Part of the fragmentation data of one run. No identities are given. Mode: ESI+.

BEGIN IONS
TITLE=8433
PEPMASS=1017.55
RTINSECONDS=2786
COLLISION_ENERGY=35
640.549 100
886.452 85
787.504 70
868.471 15
700.471 9
323.318 7
656.251 7
999.496 5
769.606 5
543.502 4
622.561 3
491.309 3
410.274 2
751.669 2
481.475 2
END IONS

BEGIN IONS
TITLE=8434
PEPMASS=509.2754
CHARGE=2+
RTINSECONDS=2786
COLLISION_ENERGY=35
443.710 100
491.362 82
640.478 59
886.388 55
700.090 36
378.157 31
500.409 25
434.806 22
482.783 21
700.741 19
375.349 19
333.225 15
543.403 13
486.168 13
230.877 13
404.367 11
253.357 11
852.732 10
END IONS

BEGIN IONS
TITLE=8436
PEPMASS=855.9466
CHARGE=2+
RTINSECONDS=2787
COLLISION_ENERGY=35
984.616 100
728.320 80
983.548 73
729.450 43
820.454 32
711.430 28
710.399 25
891.443 21
1500.876 17
892.660 13
939.706 11
1135.644 10
821.669 10
992.160 9
1136.740 8
750.780 7
873.478 7
629.816 6
END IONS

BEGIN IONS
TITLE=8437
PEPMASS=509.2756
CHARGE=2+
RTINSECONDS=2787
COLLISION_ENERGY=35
640.556 100
434.729 56
443.697 44
700.399 43
886.567 39
378.004 35
475.126 15
500.361 14
333.101 13
787.490 12
318.148 11
543.413 10
429.741 9
491.281 8
769.465 7
186.963 4
230.900 4
446.795 4
END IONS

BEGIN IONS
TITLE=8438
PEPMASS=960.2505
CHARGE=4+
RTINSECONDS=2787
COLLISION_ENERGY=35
1166.848 100
1931.393 24
1970.641 24
1983.670 21
1954.847 17
1992.494 12
1890.959 7
1117.860 6
1941.825 6
1963.042 6
1199.250 5
1991.447 5
942.555 4
1884.817 4
1167.534 3
1940.107 3
1849.505 3
1998.675 3
END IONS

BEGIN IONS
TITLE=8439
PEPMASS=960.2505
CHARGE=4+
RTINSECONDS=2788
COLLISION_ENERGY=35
1167.019 100
1118.208 7
1951.909 6
1199.401 5
1939.478 4
1897.591 4
1894.180 3
341.294 3
1984.042 3
1937.617 3
943.206 2
1074.524 2
1888.131 2
END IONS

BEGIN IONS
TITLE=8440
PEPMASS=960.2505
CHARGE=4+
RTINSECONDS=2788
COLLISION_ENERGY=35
1975.528 100
1886.841 63
1954.814 56
1915.128 38
1960.128 33
1899.632 32
1895.182 23
1969.298 17
1959.426 14
1821.280 14
1904.750 12
1726.187 10
1981.010 9
1996.909 8
1799.768 8
1994.956 8
1990.887 8
1849.590 8
END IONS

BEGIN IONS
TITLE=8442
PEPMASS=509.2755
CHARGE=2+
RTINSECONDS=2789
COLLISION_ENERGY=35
640.511 100
434.664 98
378.135 54
443.554 47
886.533 42
700.347 37
475.276 20
543.363 20
500.186 16
429.907 11
769.391 11
787.483 11
230.933 8
187.107 8
333.217 6
491.295 5
318.287 5
739.477 4
END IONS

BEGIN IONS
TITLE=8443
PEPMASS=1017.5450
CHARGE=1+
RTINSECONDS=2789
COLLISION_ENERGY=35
640.466 100
886.506 64
787.465 51
868.643 11
769.435 7
700.357 7
999.520 6
987.939 5
799.387 5
543.292 4
571.353 4
392.356 4
509.431 3
638.455 3
546.467 3
410.007 2
858.613 2
1000.844 2
END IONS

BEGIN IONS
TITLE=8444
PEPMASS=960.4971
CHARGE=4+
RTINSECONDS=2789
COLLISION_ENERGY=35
1166.872 100
1998.821 10
1978.516 8
1199.152 7
1984.259 6
1117.836 5
1899.792 5
942.622 5
1954.715 4
1991.807 4
1919.207 3
1991.132 3
1942.380 3
1996.091 3
1892.721 3
1948.188 3
1931.759 2
1981.003 2
END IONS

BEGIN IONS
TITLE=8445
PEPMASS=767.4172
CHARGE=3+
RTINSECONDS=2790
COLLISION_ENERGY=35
1991.336 100
1952.003 62
1953.511 36
1945.667 23
1947.854 19
1862.130 18
1840.975 17
1978.790 17
1993.791 14
1990.044 13
1875.070 13
1987.532 10
1962.370 10
1944.745 9
1844.354 7
1972.692 7
1860.363 6
1949.911 6
END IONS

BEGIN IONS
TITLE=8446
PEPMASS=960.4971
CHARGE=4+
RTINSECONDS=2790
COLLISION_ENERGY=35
1994.094 100
1997.082 71
1995.521 62
1968.192 45
1972.366 36
1772.055 29
1991.035 27
1983.481 22
1992.957 21
1911.830 20
1970.149 19
1746.848 15
1949.436 14
1935.269 13
1786.031 13
1939.636 12
1166.684 12
1971.254 10
END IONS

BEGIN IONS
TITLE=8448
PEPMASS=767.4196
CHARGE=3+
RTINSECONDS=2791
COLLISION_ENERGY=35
1984.510 100
988.097 79
1980.259 44
1883.362 41
1974.816 33
1899.601 29
1942.406 28
1886.323 21
1891.719 13
1995.296 13
1864.103 12
1694.079 12
1784.926 10
1958.215 10
1931.056 9
1992.117 8
1933.341 7
1931.860 7
END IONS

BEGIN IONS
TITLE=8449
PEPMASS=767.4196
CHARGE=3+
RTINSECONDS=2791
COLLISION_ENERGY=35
1967.462 100
1993.648 89
1973.433 65
1971.459 60
1987.081 55
1983.639 49
1898.829 38
1996.788 27
1942.702 26
1989.781 20
1948.359 18
1975.430 17
1874.691 14
1951.318 13
1939.056 13
1992.580 12
1953.136 12
1945.933 11
END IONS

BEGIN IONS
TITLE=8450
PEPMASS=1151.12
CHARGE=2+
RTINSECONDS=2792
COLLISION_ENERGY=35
1975.039 100
1944.025 67
1976.038 51
1963.677 33
1522.920 29
1915.262 28
1958.651 24
1981.457 20
988.605 19
1973.339 19
1001.279 15
1903.804 15
1036.781 15
979.429 14
987.951 14
919.786 13
1955.645 13
1988.318 11
END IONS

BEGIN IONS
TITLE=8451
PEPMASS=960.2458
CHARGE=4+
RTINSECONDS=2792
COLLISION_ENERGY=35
1167.017 100
1997.562 37
1995.642 12
1980.363 10
1118.147 9
1983.836 5
1976.574 5
1991.728 4
1199.247 4
1998.986 3
341.256 3
1985.067 2
1991.037 2
1117.508 2
1167.839 2
1978.539 2
END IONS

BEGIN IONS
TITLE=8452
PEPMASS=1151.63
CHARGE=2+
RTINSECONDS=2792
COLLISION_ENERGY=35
1976.116 100
1975.017 85
988.278 53
1996.908 35
1522.799 33
1987.553 29
1523.764 26
979.388 17
778.401 16
919.587 13
1037.020 12
1977.343 12
1001.390 11
980.180 11
1897.729 10
1992.932 9
920.273 7
1890.509 7
END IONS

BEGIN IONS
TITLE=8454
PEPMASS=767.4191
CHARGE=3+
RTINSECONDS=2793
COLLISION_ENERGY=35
1962.896 100
1931.712 89
988.177 75
1913.089 68
1922.420 67
1958.651 60
1895.207 49
1894.332 39
1965.864 32
1871.443 29
1923.492 24
1943.285 23
1897.586 23
1989.476 22
1995.694 22
1974.350 21
1981.767 17
1998.010 15
END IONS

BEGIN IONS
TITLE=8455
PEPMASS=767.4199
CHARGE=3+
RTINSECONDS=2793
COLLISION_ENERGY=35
1913.539 100
1947.365 46
1937.466 31
1962.671 29
988.148 28
1906.887 24
1992.507 19
1945.162 17
1975.317 15
1964.575 14
1968.830 14
1999.724 13
1995.699 12
1987.006 9
1973.924 9
1941.524 7
1909.884 7
1980.805 7
END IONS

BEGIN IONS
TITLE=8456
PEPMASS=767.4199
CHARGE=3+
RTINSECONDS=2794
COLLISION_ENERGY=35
988.320 100
1964.080 84
1989.573 45
1982.700 43
1845.912 22
1970.768 21
1992.053 13
1890.460 12
979.441 9
1997.653 8
1981.493 8
1994.932 7
989.119 6
1976.870 6
1037.045 5
1954.809 5
1998.818 5
1799.121 4
END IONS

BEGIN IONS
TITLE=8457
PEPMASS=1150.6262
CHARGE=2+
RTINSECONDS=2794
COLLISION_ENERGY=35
1921.135 100
1975.071 81
1976.159 75
1987.584 53
988.251 49
1872.246 44
1980.585 41
1962.293 40
1844.290 32
1990.337 29
1522.729 27
1923.735 21
1947.998 17
1523.944 14
1994.495 12
979.337 11
1935.083 10
778.537 10
END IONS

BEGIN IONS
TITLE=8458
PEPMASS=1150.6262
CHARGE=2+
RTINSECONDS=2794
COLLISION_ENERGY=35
1970.875 100
1999.352 93
1974.977 28
1987.111 14
1960.822 13
1914.454 13
1962.721 11
1980.227 10
1522.860 9
1969.476 7
1991.088 6
1862.428 6
988.150 6
1965.841 4
1911.727 4
1910.067 4
1953.880 3
1988.199 3
END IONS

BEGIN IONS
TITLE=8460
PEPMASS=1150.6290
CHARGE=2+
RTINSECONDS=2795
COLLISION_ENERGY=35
1975.044 100
1976.068 53
988.265 44
1978.390 42
1522.814 27
1986.576 19
979.279 17
1523.866 14
919.541 12
1036.768 11
1918.898 11
1001.190 11
1982.017 11
778.736 10
1997.565 9
326.229 8
1957.953 8
1940.639 8
END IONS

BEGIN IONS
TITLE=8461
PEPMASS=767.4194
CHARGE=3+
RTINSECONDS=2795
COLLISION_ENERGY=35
988.277 100
1969.038 23
1935.258 18
1977.151 16
1972.600 13
989.174 9
1984.726 9
1957.541 9
326.154 8
1813.013 7
1985.508 6
1981.590 4
1978.384 4
1974.871 4
979.137 4
1037.078 3
1917.968 3
1942.263 3
END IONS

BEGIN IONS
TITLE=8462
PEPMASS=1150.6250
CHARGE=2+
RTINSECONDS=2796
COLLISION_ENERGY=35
1990.508 100
1941.313 36
1936.080 33
1975.165 30
1973.925 16
1831.834 14
1893.130 14
988.202 12
1968.929 12
1952.400 12
1999.942 11
1920.943 10
1985.705 10
1942.485 9
1976.878 8
1522.825 8
1988.164 7
1883.318 7
END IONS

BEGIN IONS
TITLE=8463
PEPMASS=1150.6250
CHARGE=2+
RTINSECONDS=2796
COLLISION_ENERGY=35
1976.063 100
1975.022 64
988.333 56
1976.942 44
1990.046 36
1954.962 28
1961.273 26
1523.848 26
1522.758 24
1931.384 23
1001.225 20
778.509 18
979.493 15
1891.312 15
1958.939 12
1919.855 11
1994.633 10
1990.928 10
END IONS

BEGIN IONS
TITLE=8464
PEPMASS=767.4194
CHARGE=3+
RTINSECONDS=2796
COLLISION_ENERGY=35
1947.329 100
1938.675 75
1970.942 52
1999.892 50
1890.778 38
1922.053 38
1939.511 34
1981.559 33
1962.064 32
1975.491 31
1950.844 30
1973.722 29
1946.498 28
1908.808 25
1941.593 23
1991.936 21
1997.899 19
1933.147 19
END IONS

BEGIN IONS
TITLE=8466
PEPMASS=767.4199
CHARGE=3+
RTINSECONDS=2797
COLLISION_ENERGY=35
988.368 100
1959.735 43
1979.155 17
1990.402 15
1980.800 14
1992.796 8
1974.894 7
1968.063 6
1966.829 6
326.240 5
1962.842 5
1953.993 4
1917.982 4
1950.110 4
1965.104 4
1036.777 4
1918.749 3
979.859 3
END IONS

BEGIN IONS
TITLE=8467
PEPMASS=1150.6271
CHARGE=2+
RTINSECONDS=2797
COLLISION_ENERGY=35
1976.061 100
1975.079 98
988.239 58
1522.740 35
1977.108 27
1999.911 26
1523.937 24
1939.420 22
979.555 20
1923.105 17
1988.408 17
989.052 15
1998.246 15
778.435 15
1001.228 13
1958.169 12
919.835 11
1887.339 11
END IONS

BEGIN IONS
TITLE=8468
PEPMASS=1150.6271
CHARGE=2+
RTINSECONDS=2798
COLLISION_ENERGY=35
1969.566 100
1975.002 78
1989.244 56
1994.343 39
1999.653 37
1934.676 36
1986.089 31
1957.365 27
988.123 22
1522.752 21
1998.906 19
1977.235 13
919.452 12
1946.893 11
1964.948 10
1992.227 10
1959.634 9
1191.011 8
END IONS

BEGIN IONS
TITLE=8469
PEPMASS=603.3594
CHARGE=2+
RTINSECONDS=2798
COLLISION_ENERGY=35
576.542 100
561.591 37
585.349 21
586.037 8
545.153 7
470.363 5
594.239 4
577.470 3
522.371 3
1005.633 3
718.414 2
1041.514 2
END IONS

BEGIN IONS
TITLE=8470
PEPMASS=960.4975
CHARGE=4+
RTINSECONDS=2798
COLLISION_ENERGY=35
1167.050 100
1990.630 15
1999.495 10
1117.920 8
1166.424 8
1984.495 7
1988.469 4
1967.507 4
1199.608 4
1942.547 4
1996.567 4
1979.984 4
1934.868 4
1912.527 3
341.224 3
943.104 3
1985.630 2
END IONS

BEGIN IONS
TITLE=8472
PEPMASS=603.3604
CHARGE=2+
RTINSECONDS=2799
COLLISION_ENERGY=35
576.527 100
585.477 34
561.554 28
544.908 5
594.350 5
522.541 4
577.607 3
470.526 3
1041.486 3
975.548 2
700.454 2
545.606 2
END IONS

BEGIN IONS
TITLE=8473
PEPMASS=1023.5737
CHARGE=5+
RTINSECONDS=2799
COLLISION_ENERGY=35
1989.615 100
1995.502 67
1993.466 32
1958.416 32
1987.210 25
1974.887 24
1965.709 18
1990.691 18
1999.529 15
1840.975 14
1996.227 13
1838.192 12
1937.254 12
1968.157 9
1218.705 8
1637.413 8
1880.143 7
1981.282 7
END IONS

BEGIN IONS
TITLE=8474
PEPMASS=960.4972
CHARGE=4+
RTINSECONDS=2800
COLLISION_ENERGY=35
1166.834 100
1969.950 63
1983.516 54
1937.138 37
1979.045 28
1961.713 26
1972.512 25
1920.714 25
1800.385 24
1954.728 22
1955.850 21
1940.122 20
1949.935 18
1843.813 11
1960.205 10
1845.762 8
1889.701 8
1996.948 8
END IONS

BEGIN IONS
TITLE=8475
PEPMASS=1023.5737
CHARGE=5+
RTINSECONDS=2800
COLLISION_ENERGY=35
1954.574 100
1969.011 81
1972.177 63
1978.204 40
1958.946 33
1996.283 30
1984.526 25
1987.509 25
1801.766 23
1953.566 18
1966.362 17
1998.559 17
1941.849 15
1896.044 12
1777.870 11
1943.006 10
1993.858 10
1900.471 10
END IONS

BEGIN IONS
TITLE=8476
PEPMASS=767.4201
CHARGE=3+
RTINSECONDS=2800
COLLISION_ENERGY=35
1990.741 100
988.443 60
1946.431 55
1999.167 52
1964.777 48
1948.660 47
1959.022 47
1970.896 45
1979.284 29
989.163 24
1985.529 23
1909.018 23
1960.741 20
1954.119 18
1976.355 15
1905.012 14
1824.644 12
1971.866 11
END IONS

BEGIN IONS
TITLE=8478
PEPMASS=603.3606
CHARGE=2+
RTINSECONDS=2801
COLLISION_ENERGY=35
576.415 100
561.367 28
585.340 17
544.999 11
1041.487 6
522.340 4
1005.544 4
530.827 3
470.251 3
562.035 3
975.768 3
928.492 3
567.379 3
718.384 2
END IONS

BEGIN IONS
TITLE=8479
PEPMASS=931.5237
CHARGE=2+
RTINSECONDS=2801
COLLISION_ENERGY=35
873.225 100
803.249 94
1295.820 55
922.593 39
1238.748 33
816.471 31
1296.788 26
864.038 23
807.649 21
744.814 20
817.088 20
923.294 19
1404.779 19
1405.768 18
437.020 17
1421.776 17
1239.755 17
864.808 15
END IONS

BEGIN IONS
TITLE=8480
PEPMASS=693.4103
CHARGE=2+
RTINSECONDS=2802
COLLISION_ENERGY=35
916.538 100
620.457 83
470.358 48
1239.716 46
1126.703 19
606.504 14
601.945 14
917.538 11
706.442 10
563.876 10
680.486 10
571.125 8
260.105 6
684.491 5
593.462 5
1240.839 4
602.978 4
612.054 4
END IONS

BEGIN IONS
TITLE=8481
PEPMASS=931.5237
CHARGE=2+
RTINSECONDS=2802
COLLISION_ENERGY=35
802.986 100
873.016 99
1295.766 45
864.214 40
1238.877 38
807.661 37
816.540 35
922.654 33
1404.998 32
1846.694 23
1042.742 19
1421.801 16
744.590 16
1605.038 15
1614.796 11
1408.610 11
687.922 11
437.143 10
END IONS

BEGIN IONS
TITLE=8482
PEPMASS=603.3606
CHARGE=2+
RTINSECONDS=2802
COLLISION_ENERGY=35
576.591 100
561.539 30
585.551 26
545.013 9
594.386 5
522.139 3
470.341 3
718.395 3
1005.695 2
522.973 2
END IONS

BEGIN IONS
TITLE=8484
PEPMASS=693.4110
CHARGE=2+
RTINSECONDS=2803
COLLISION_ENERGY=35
916.516 100
620.544 60
470.316 47
1239.702 39
680.478 22
1126.758 19
917.515 12
570.863 11
1240.746 8
593.260 7
564.068 6
611.743 5
579.267 5
706.624 5
606.514 5
684.506 5
1126.144 4
260.231 4
END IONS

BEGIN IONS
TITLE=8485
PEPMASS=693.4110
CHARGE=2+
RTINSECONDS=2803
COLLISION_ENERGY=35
916.546 100
620.611 91
470.358 63
917.619 47
1239.731 33
1240.745 24
1126.689 20
706.430 12
1127.794 12
571.063 12
680.410 11
564.226 11
471.493 8
606.339 7
579.428 7
684.592 6
918.747 5
593.418 5
END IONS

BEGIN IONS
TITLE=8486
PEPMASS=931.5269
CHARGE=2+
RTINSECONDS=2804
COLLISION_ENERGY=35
803.092 100
873.040 85
1295.786 83
1404.772 51
864.344 51
1238.773 47
807.944 42
1614.841 39
1849.758 39
922.700 29
744.494 28
913.515 27
816.558 25
1408.850 23
918.054 22
567.538 22
742.367 19
687.943 15
END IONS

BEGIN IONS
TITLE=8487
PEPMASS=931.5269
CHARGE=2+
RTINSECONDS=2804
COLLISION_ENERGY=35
873.320 100
803.186 91
922.843 53
1295.816 47
816.675 39
864.755 35
1238.773 28
1239.794 24
1296.923 24
1404.745 24
864.081 20
807.865 18
914.200 18
1805.844 15
550.138 14
744.482 14
1421.771 12
745.088 11
END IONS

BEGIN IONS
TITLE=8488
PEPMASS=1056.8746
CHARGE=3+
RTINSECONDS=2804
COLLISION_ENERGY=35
1942.676 100
1968.870 94
1899.459 91
1941.319 72
1994.985 69
1959.284 67
1949.587 53
1884.082 48
1940.110 41
1042.813 32
1972.317 30
1986.909 26
1988.821 26
1976.349 25
1938.946 24
1966.270 24
1950.615 21
1151.191 21
END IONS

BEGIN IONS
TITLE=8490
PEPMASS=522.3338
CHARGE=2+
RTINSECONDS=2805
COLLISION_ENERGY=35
897.618 100
574.356 62
470.432 53
784.496 39
449.379 27
898.632 19
680.472 8
513.353 8
260.090 7
364.196 6
513.955 6
575.414 5
785.653 5
435.545 3
251.187 3
897.018 3
471.395 2
392.699 2
END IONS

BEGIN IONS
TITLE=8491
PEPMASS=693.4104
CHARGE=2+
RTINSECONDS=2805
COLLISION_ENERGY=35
916.513 100
620.445 69
470.283 46
1239.725 43
1126.724 20
680.429 12
917.540 10
706.445 10
563.910 9
1240.780 6
570.849 6
793.498 6
593.617 5
606.432 4
260.079 4
684.555 4
579.499 4
601.938 3
END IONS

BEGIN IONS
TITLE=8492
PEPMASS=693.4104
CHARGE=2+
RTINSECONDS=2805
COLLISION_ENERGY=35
916.539 100
620.681 83
470.359 54
917.557 37
1239.785 36
1126.694 18
1240.786 17
1127.692 12
706.539 10
680.486 9
571.081 9
471.435 9
606.806 9
563.842 7
684.373 5
260.241 5
681.563 4
324.125 4
END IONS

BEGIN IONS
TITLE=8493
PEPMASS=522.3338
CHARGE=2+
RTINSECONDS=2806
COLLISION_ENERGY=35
897.643 100
574.348 59
470.306 54
898.701 34
449.508 29
784.543 27
575.404 19
785.575 11
471.358 10
680.457 10
513.398 10
364.323 9
514.075 7
260.138 7
671.477 3
793.587 3
393.014 2
681.563 2
END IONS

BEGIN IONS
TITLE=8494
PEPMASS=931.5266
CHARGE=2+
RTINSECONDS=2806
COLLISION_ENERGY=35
803.216 100
873.315 75
1295.787 55
816.625 36
922.619 34
864.265 34
1238.713 32
1404.761 31
807.854 26
1296.749 24
913.796 24
1239.836 17
1409.903 15
550.266 12
1178.836 12
1421.808 12
744.417 12
607.486 11
END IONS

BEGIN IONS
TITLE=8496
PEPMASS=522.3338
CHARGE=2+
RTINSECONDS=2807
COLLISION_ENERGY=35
897.639 100
574.406 61
470.339 52
784.501 32
449.378 29
898.607 16
513.615 13
260.214 8
680.544 7
364.328 6
575.520 5
793.546 3
785.535 3
392.813 3
251.326 2
671.346 2
END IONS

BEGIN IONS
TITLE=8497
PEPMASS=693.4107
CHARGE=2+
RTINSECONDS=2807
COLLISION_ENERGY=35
916.564 100
620.639 97
470.327 59
917.544 41
1239.683 38
1240.679 23
1126.660 22
680.420 13
471.416 11
706.523 9
684.723 7
563.874 7
1127.727 7
570.970 6
606.555 6
260.230 5
579.510 4
918.616 4
END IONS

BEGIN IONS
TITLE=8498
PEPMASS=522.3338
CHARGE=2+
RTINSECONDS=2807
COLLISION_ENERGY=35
897.633 100
574.314 68
470.348 62
898.628 48
784.565 29
449.350 26
575.364 16
513.664 15
785.529 15
471.373 13
450.046 12
364.290 10
260.162 9
680.450 6
899.613 4
681.453 3
435.485 2
793.778 2
END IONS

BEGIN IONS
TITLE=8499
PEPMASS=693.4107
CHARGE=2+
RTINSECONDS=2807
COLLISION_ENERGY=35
916.507 100
620.698 91
470.341 69
917.576 52
1239.758 41
1240.757 29
471.436 19
621.502 17
1126.625 17
918.626 15
1127.746 12
680.487 11
706.409 11
684.779 10
260.179 7
1241.849 7
563.877 7
793.499 7
END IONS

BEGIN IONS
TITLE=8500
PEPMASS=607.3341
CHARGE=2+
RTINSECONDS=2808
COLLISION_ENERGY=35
594.465 100
984.472 63
620.357 62
838.528 26
230.190 10
592.397 10
717.361 4
376.094 4
331.242 3
358.273 2
478.393 2
END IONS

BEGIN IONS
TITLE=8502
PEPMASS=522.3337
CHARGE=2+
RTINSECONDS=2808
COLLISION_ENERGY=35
897.593 100
574.353 65
470.325 51
784.507 32
449.339 28
898.644 16
513.464 9
680.496 9
260.234 8
364.325 7
793.488 5
575.398 5
392.896 4
785.639 3
671.477 3
471.439 3
END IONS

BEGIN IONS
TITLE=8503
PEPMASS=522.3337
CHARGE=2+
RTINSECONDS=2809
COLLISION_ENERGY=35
897.627 100
574.341 68
470.346 59
898.671 39
784.482 27
449.352 21
513.599 19
575.430 16
785.587 13
364.326 10
450.001 9
680.436 8
471.399 8
260.181 8
681.518 3
251.190 3
899.575 3
793.597 3
END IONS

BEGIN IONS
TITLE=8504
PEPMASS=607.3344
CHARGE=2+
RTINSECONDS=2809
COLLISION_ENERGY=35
594.368 100
620.357 63
984.506 55
838.471 19
230.093 11
592.235 9
376.337 3
331.132 3
478.375 3
717.484 3
408.220 2
END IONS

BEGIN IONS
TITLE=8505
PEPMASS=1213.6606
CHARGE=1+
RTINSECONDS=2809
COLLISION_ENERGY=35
984.545 100
594.322 85
838.444 77
1001.454 56
1196.577 35
609.549 9
577.513 9
1195.511 8
821.532 7
774.349 6
956.537 6
740.423 5
620.361 5
1081.538 4
1151.060 4
871.605 3
741.557 3
365.170 3
END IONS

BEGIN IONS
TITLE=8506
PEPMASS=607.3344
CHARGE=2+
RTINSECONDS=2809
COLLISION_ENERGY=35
594.394 100
620.295 54
984.563 42
838.486 18
985.583 15
595.432 14
621.399 11
230.081 8
592.335 6
376.187 4
839.530 4
331.165 3
478.300 3
717.450 2
457.296 2
END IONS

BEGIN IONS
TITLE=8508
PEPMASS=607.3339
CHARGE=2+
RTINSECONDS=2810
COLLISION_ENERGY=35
594.486 100
620.318 56
984.630 44
838.475 16
592.328 9
230.128 8
376.191 4
717.496 2
478.248 2
END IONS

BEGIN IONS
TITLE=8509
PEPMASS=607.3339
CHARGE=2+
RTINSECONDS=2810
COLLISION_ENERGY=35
594.379 100
620.329 64
984.486 43
838.395 17
595.369 13
985.579 12
621.316 11
230.191 8
592.387 6
376.216 6
839.496 4
331.178 3
717.499 3
497.338 2
478.237 2
END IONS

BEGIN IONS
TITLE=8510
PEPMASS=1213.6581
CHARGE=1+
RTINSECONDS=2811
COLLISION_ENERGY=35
984.563 100
594.495 73
838.546 72
1001.550 50
1196.642 45
577.428 15
1195.756 11
609.505 10
1081.528 9
821.442 9
740.503 5
365.291 4
774.484 3
772.602 3
741.552 3
956.701 3
820.479 3
717.392 2
END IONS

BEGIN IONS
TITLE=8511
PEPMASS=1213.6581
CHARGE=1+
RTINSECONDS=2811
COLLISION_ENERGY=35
984.554 100
594.376 87
838.498 79
1001.487 43
1196.542 36
985.613 36
839.570 23
1197.630 18
595.494 16
1002.556 15
577.364 11
821.473 10
1195.579 9
609.462 9
1081.624 7
740.434 6
1082.685 5
956.604 4
END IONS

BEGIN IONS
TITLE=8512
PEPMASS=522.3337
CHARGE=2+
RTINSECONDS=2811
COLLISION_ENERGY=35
897.602 100
574.389 73
898.659 63
470.320 61
449.586 33
784.583 33
575.467 27
471.369 22
899.655 19
785.546 17
513.605 16
680.418 11
364.327 9
260.239 8
514.427 6
681.666 5
576.388 5
793.520 4
END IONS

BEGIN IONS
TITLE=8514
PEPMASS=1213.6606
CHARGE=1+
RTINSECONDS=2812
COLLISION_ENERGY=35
984.622 100
838.508 97
594.430 90
1001.517 59
1196.675 48
1195.695 16
577.328 14
609.486 14
821.504 11
365.149 8
740.683 7
1081.730 7
774.462 5
722.630 3
772.363 3
956.538 3
820.425 2
1106.156 2
END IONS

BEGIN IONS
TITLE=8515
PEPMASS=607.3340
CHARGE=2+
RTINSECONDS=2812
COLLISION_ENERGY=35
594.388 100
620.311 56
984.524 45
838.491 19
985.636 16
595.482 15
621.345 12
230.187 10
592.415 9
376.110 5
839.604 5
478.249 2
408.294 2
END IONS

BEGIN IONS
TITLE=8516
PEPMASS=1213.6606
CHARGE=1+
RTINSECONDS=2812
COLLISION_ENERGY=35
984.541 100
594.381 85
838.497 66
1001.544 45
1196.603 42
985.598 36
839.565 25
1002.543 23
1197.693 22
595.379 18
577.431 15
609.456 11
1195.659 10
821.434 8
1082.604 5
774.609 5
1081.638 4
610.350 4
END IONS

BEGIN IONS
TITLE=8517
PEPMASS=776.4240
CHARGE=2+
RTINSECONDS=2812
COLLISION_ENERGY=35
827.446 100
725.508 64
707.448 24
926.509 11
708.487 9
1307.566 8
645.598 7
626.494 6
317.289 5
1289.508 4
714.906 3
896.917 3
747.355 3
1308.193 3
862.068 3
245.181 3
736.574 3
724.875 2
END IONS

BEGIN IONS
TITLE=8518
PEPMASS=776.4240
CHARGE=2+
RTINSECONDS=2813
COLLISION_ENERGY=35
827.451 100
725.462 75
707.452 29
926.576 10
1307.674 8
626.296 6
766.280 4
1289.660 4
828.415 4
608.634 3
245.073 2
654.823 2
916.235 2
END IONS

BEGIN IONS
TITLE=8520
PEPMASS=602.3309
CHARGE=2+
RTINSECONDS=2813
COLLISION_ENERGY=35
536.813 100
959.577 26
480.316 18
812.525 10
527.943 9
741.514 6
522.897 5
593.365 4
471.497 3
579.297 3
584.380 3
498.957 3
1072.607 2
END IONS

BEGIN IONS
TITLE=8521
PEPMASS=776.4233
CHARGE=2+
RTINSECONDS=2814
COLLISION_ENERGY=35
827.462 100
725.395 78
707.460 47
1307.531 15
926.413 15
1289.535 10
758.574 9
1234.735 6
917.272 5
1151.474 5
996.795 5
626.501 5
717.707 5
1528.972 4
657.986 3
1157.255 3
1062.542 3
767.093 3
END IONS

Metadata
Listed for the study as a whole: food metagenome, blank sample
Instrument: LTQ-FT (Thermo Fisher Scientific)
Sample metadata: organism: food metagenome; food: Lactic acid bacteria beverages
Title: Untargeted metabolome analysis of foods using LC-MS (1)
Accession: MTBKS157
